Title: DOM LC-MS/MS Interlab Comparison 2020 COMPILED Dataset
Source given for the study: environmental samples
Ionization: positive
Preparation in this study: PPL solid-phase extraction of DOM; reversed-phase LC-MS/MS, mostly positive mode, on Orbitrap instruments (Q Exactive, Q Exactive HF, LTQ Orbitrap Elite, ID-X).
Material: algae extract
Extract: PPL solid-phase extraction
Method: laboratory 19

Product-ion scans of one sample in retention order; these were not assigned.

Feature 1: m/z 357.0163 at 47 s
strong (>30%): 282.980 357.016
medium (5-30%): 131.002 143.002 144.981 149.012 182.996 191.023 201.007 202.078 217.038 264.969 296.995 300.990
weak (<5%): 98.975 124.991 222.958 228.969 240.969 246.958 305.996

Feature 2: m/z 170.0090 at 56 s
strong (>30%): 146.993
medium (5-30%): 132.979 161.009 170.009
weak (<5%): 116.966 165.004

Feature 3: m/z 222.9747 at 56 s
strong (>30%): 63.000 98.984 107.085 109.101 121.101 123.080 125.060 135.081 135.117 137.096 149.023 149.096 149.132 159.117 160.976 163.075 163.112 177.091 177.127 192.964 202.078 205.122 222.975
medium (5-30%): 69.070 84.960 93.070 95.086 105.070 111.044 113.060 119.085 121.065 157.018 181.086 204.964 205.086

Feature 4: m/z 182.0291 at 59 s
strong (>30%): 159.013
medium (5-30%): 116.966 130.982 144.997 156.997 173.029
weak (<5%): 182.029

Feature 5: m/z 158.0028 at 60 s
strong (>30%): 106.992 125.003
medium (5-30%): 78.997 97.008 139.018 158.003
weak (<5%): 148.019

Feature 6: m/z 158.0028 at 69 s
strong (>30%): 106.992 125.002
medium (5-30%): 78.997 97.008 139.018 148.018 158.003

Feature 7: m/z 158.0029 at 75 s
strong (>30%): 106.992 125.002
medium (5-30%): 97.008 139.018 148.018 158.003
weak (<5%): 78.997 114.971 116.090

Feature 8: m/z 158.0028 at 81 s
strong (>30%): 106.992 125.002
medium (5-30%): 97.008 139.018 148.018 158.003
weak (<5%): 78.997 114.971

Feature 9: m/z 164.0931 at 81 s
strong (>30%): 140.982 164.093
medium (5-30%): 116.966 117.966 139.982 140.986 141.978
weak (<5%): 106.037 118.963 136.076 149.084 156.998 157.997 158.977

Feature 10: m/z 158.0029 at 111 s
strong (>30%): 106.992 125.002
medium (5-30%): 78.997 97.008 114.971 148.018 158.003
weak (<5%): 112.076 130.008 139.018

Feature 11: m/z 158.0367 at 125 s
strong (>30%): 106.992 125.002 158.037
medium (5-30%): 97.008 114.971 139.018 148.018
weak (<5%): 78.997 130.008

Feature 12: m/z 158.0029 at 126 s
strong (>30%): 106.992 125.002
medium (5-30%): 78.997 97.008 114.971 139.018 148.018 158.003
weak (<5%): 95.086 98.060 130.008

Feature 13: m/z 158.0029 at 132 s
strong (>30%): 106.992 125.002
medium (5-30%): 78.997 97.008 114.971 148.019 158.003
weak (<5%): 112.112 130.008 139.018

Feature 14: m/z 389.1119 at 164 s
strong (>30%): 202.078
medium (5-30%): 110.975 185.012 203.081 203.086
weak (<5%): 70.065 72.081 112.991 157.017

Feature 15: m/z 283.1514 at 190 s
strong (>30%): 283.152
medium (5-30%): 81.070 83.086 89.060 95.049 95.085 97.065 99.044 107.085 109.101 121.101 123.080 125.096 135.117 139.075 202.078
weak (<5%): 57.070 69.070 70.065 71.086 93.070 97.101 109.065 111.080 113.096 123.117 137.096 149.096 149.132 151.112 177.127 179.107 207.101 209.079 225.112 265.143

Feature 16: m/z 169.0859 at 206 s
strong (>30%): 81.070 109.065 123.080 169.086
medium (5-30%): 43.018 95.086 111.044 112.076 127.075 141.091 151.075
weak (<5%): 99.080 113.060

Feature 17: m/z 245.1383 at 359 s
strong (>30%): 83.086 97.101 109.065 125.096 169.086 189.112 202.078 207.185 227.128 245.138
medium (5-30%): 55.054 57.033 67.054 69.034 69.070 70.065 81.070 93.070 95.085 97.065 99.044 101.060 107.085 109.101 115.075 119.086 120.081 121.101 123.080 135.080 149.096 151.123 153.091 161.096 171.102 173.096

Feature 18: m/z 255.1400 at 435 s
strong (>30%): 198.081 199.084
medium (5-30%): 199.078 202.078

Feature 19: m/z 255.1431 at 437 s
strong (>30%): 198.081 199.084 255.147
medium (5-30%): 199.079 202.078
weak (<5%): 200.077

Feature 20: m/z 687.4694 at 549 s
strong (>30%): 137.046 687.469
medium (5-30%): 123.042 202.078 387.239 405.250 419.265
weak (<5%): 251.201

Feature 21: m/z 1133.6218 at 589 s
strong (>30%): 239.237 313.274 314.277 331.284 332.288
medium (5-30%): 123.117 202.078 240.240 257.247 315.280 333.291 540.292
weak (<5%): 137.132 316.283

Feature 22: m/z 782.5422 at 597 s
strong (>30%): 620.488 782.541
medium (5-30%): 290.212 308.222 313.274 364.248 382.259
weak (<5%): 86.949 202.078 621.492

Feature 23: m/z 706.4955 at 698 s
strong (>30%): 439.203 495.266 551.329 607.391 663.454
medium (5-30%): 97.065 202.078 383.141

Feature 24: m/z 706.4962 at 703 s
strong (>30%): 439.203 495.266 551.329 607.391 663.454
medium (5-30%): 202.078 283.263 383.141

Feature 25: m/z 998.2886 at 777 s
strong (>30%): 285.010 299.062 355.070 359.028 429.089
medium (5-30%): 114.073 149.045 167.055 202.078 223.064 225.043 239.095 281.051 341.018 371.101 382.044 415.037 445.120
weak (<5%): 221.084 297.082 322.078 356.070 373.080

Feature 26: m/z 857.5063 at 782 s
strong (>30%): 631.491
medium (5-30%): 319.224 393.261 632.494 857.505

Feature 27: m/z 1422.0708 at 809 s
strong (>30%): 510.488 528.499
medium (5-30%): 244.227 266.284 284.295 492.478 511.491

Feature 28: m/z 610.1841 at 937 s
strong (>30%): 91.057 239.095 285.010 299.062 355.070
medium (5-30%): 73.047 149.045 167.055 202.078 221.084 225.043 281.051 344.977 373.081 400.985 415.037 418.996 610.185
weak (<5%): 266.999
